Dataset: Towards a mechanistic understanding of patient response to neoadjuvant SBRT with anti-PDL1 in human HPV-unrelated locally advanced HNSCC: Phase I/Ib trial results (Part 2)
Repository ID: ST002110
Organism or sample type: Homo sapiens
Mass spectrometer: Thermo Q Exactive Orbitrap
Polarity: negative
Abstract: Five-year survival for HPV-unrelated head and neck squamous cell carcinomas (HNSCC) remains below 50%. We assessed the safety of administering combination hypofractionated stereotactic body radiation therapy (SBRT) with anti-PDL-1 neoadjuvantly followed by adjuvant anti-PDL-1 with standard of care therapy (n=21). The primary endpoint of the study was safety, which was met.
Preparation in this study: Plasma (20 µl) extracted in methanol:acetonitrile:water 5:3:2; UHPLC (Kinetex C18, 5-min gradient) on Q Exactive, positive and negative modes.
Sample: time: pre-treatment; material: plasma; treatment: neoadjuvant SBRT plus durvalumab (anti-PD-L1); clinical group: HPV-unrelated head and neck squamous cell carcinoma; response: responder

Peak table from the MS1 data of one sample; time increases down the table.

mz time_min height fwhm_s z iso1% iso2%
246.921 0.81 1.7e4 3 - - -
124.982 0.81 1.7e4 4 - - -
192.926 0.81 1.7e4 25 - - -
222.915 0.81 1.7e4 5 - - -
284.899 0.81 1.6e4 3 - - -
120.948 0.81 1.6e4 3 - - -
176.043 0.81 1.5e4 6 - - -
144.945 0.81 1.5e4 4 - - -
242.905 0.81 1.5e4 3 - - -
240.882 0.81 1.5e4 4 - - -
184.949 0.81 1.4e4 5 - - -
266.885 0.81 1.4e4 2 - - -
156.924 0.81 1.4e4 11 - - -
185.090 0.81 1.3e4 3 - - -
132.945 0.81 1.2e4 6 - - -
228.931 0.82 1.7e5 5 - - -
100.984 0.82 1.6e5 10 - - -
310.878 0.82 7.2e4 5 - - -
150.961 0.82 6.7e4 4 - - -
350.870 0.82 4.5e4 4 - - -
164.977 0.82 4.3e4 5 - - -
270.942 0.82 3.9e4 4 - - -
334.896 0.82 3.7e4 3 - - -
198.897 0.82 2.8e4 5 - - -
416.842 0.82 2.4e4 4 - - -
224.915 0.82 2.4e4 5 - - -
368.836 0.82 2.4e4 4 - - -
326.909 0.82 2.2e4 4 - - -
200.889 0.82 2.1e4 6 - - -
134.924 0.82 2.1e4 6 - - -
238.910 0.82 2.0e4 5 - - -
240.889 0.82 2.0e4 6 - - -
156.964 0.82 1.9e4 7 - - -
352.862 0.82 1.7e4 4 - - -
248.895 0.82 1.7e4 3 - - -
302.890 0.82 1.6e4 4 - - -
254.859 0.82 1.4e4 4 - - -
288.896 0.82 1.4e4 5 - - -
244.906 0.83 1.6e5 5 - - -
188.939 0.83 1.6e5 5 - - -
204.913 0.83 1.4e5 5 - - -
182.922 0.83 4.9e4 6 - - -
294.904 0.83 4.5e4 4 - - -
260.880 0.83 4.4e4 5 - - -
180.951 0.83 3.3e4 6 - - -
158.943 0.83 3.3e4 8 - - -
76.957 0.83 2.8e4 10 - - -
366.844 0.83 2.1e4 4 - - -
138.998 0.83 1.6e4 4 - - -
156.907 0.83 1.5e4 7 - - -
143.914 0.83 1.4e4 7 - - -
344.874 0.83 1.1e4 3 - - -
409.975 0.83 8.8e3 6 - - -
178.933 0.83 1.6e5 6 - - -
122.966 0.83 9.3e4 8 - - -
166.956 0.83 5.0e4 8 - - -
286.916 0.83 4.2e4 4 - - -
326.851 0.83 3.4e4 4 - - -
200.954 0.83 2.6e4 6 - - -
132.922 0.83 2.5e4 6 - - -
278.846 0.83 2.2e4 5 - - -
214.866 0.83 1.8e4 6 - - -
212.873 0.83 1.4e4 6 - - -
140.932 0.83 1.2e4 8 - - -
156.954 0.83 1.1e4 9 - - -
240.947 0.83 1.1e4 5 - - -
222.884 0.83 9.1e3 21 - - -
220.887 0.84 6.4e4 6 - - -
182.930 0.84 3.8e4 8 - - -
138.940 0.84 3.0e4 8 - - -
182.988 0.84 2.8e4 9 - - -
116.958 0.85 6.1e4 11 - - -
168.972 0.85 2.3e4 8 - - -
136.961 0.85 1.9e4 9 - - -
184.967 0.85 1.5e4 9 - - -
159.014 0.85 1.3e4 23 - - -
96.987 0.85 9.1e3 7 - - -
383.987 0.86 2.0e4 11 - - -
341.999 0.87 1.4e4 19 - - -
105.018 0.87 1.4e4 39 - - -
202.048 0.88 1.2e5 2 - - -
248.054 0.88 9.9e4 2 - - -
135.030 0.88 7.2e4 2 - - -
154.927 0.88 3.9e4 13 - - -
238.025 0.88 3.5e4 2 - - -
238.067 0.88 3.3e4 2 - - -
243.062 0.88 2.8e4 2 - - -
262.070 0.88 2.7e4 2 - - -
218.022 0.88 2.6e4 2 - - -
270.036 0.88 2.4e4 2 - - -
344.005 0.88 2.3e4 19 - - -
151.025 0.88 2.3e4 2 - - -
242.041 0.88 2.1e4 2 - - -
264.028 0.88 2.0e4 2 - - -
100.021 0.88 1.7e4 3 - - -
118.941 0.88 1.1e4 17 - - -
385.957 0.88 9.6e3 12 - - -
194.876 0.88 8.0e3 5 - - -
91.029 0.88 1.2e5 5 - - -
170.079 0.88 6.8e4 3 - - -
212.090 0.88 3.3e4 3 - - -
214.048 0.88 2.7e4 3 - - -
188.045 0.88 2.1e4 2 - - -
214.069 0.88 1.8e4 2 - - -
207.946 0.88 7.0e3 11 - - -
136.039 0.90 5.2e3 3 - - -
220.913 0.90 4.9e3 5 - - -
192.022 0.91 1.4e4 27 - - -
72.968 0.91 1.2e4 9 - - -
94.970 0.91 6.7e3 4 - - -
91.029 0.92 1.8e5 3 - - -
134.972 0.92 2.8e4 15 - - -
188.905 0.92 2.3e4 13 - - -
156.920 0.92 1.9e4 17 - - -
178.902 0.92 1.4e4 10 - - -
138.909 0.92 1.1e4 19 - - -
74.992 0.92 1.1e4 15 - - -
123.979 0.92 6.4e3 6 - - -
173.056 0.92 6.2e3 27 - - -
194.905 0.94 1.8e4 27 - - -
351.997 0.94 1.2e4 28 - - -
133.013 0.94 6.7e3 9 - - -
142.061 0.94 6.0e3 15 - - -
82.016 0.95 1.0e4 42 - - -
106.003 0.95 4.5e3 4 - - -
295.807 0.96 4.1e4 55 - - -
159.030 0.96 9.3e3 38 - - -
118.931 0.96 8.1e3 8 - - -
154.025 0.96 6.6e3 3 - - -
171.498 0.96 5.2e3 4 - - -
160.892 0.97 5.3e4 57 - - -
226.830 0.97 3.5e4 15 - - -
132.981 0.97 1.2e4 17 - - -
289.995 0.97 9.2e3 31 - - -
199.097 0.97 6.1e3 8 - - -
426.022 0.97 5.9e3 4 - - -
96.921 0.99 5.6e3 5 - - -
118.003 0.99 2.0e4 32 - - -
131.035 0.99 1.3e4 7 - - -
124.998 0.99 6.1e3 5 - - -
353.995 1.00 5.4e3 7 - - -
84.019 1.02 1.7e4 53 - - -
76.969 1.02 1.5e4 39 - - -
98.954 1.02 1.2e4 44 - - -
109.998 1.02 6.9e3 34 - - -
84.008 1.03 9.4e4 54 - - -
72.992 1.03 7.7e4 55 - - -
96.008 1.03 5.8e4 54 - - -
131.035 1.03 1.2e4 3 - - -
85.998 1.03 1.2e4 32 - - -
83.000 1.03 1.2e4 54 - - -
96.976 1.03 9.1e3 28 - - -
132.945 1.03 7.7e3 12 - - -
127.995 1.03 5.8e3 5 - - -
109.014 1.03 5.8e3 4 - - -
83.012 1.03 5.5e3 6 - - -
118.931 1.04 8.5e3 4 - - -
352.997 1.04 7.5e3 35 - - -
146.071 1.04 5.2e3 6 - - -
172.993 1.04 1.2e5 26 - - -
196.842 1.04 1.1e5 50 - - -
135.893 1.04 1.0e5 17 - - -
198.839 1.04 7.4e4 50 - - -
187.009 1.04 6.9e4 31 - - -
162.892 1.04 6.9e4 57 - - -
159.893 1.04 4.7e4 53 - - -
132.899 1.04 4.3e4 17 - - -
130.982 1.04 4.3e4 26 - - -
156.894 1.04 4.1e4 56 - - -
164.894 1.04 2.9e4 56 - - -
118.925 1.04 2.8e4 19 - - -
161.893 1.04 2.6e4 57 - - -
158.892 1.04 2.6e4 56 - - -
174.991 1.04 2.1e4 34 - - -
102.987 1.04 1.5e4 9 - - -
344.999 1.04 1.5e4 20 - - -
117.003 1.04 1.5e4 21 - - -
118.898 1.04 1.3e4 53 - - -
161.011 1.04 1.2e4 30 - - -
93.027 1.04 1.1e4 44 - - -
189.006 1.04 1.1e4 19 - - -
95.979 1.04 1.1e4 26 - - -
96.027 1.04 8.3e3 17 - - -
241.217 1.04 7.9e3 48 - - -
239.077 1.04 7.2e3 5 - - -
205.072 1.04 6.9e3 34 - - -
66.016 1.04 6.6e3 50 - - -
143.034 1.04 6.6e3 18 - - -
130.956 1.04 6.3e3 4 - - -
97.028 1.04 6.3e3 10 - - -
203.022 1.04 5.6e3 5 - - -
134.071 1.04 5.4e3 10 - - -
148.014 1.04 5.3e3 16 - - -
171.498 1.04 4.9e3 6 - - -
125.023 1.04 4.7e3 5 - - -
122.035 1.05 1.2e5 52 - - -
107.024 1.05 1.1e5 51 - - -
253.809 1.05 1.0e5 56 - - -
201.025 1.05 4.0e4 42 - - -
144.998 1.05 3.3e4 32 - - -
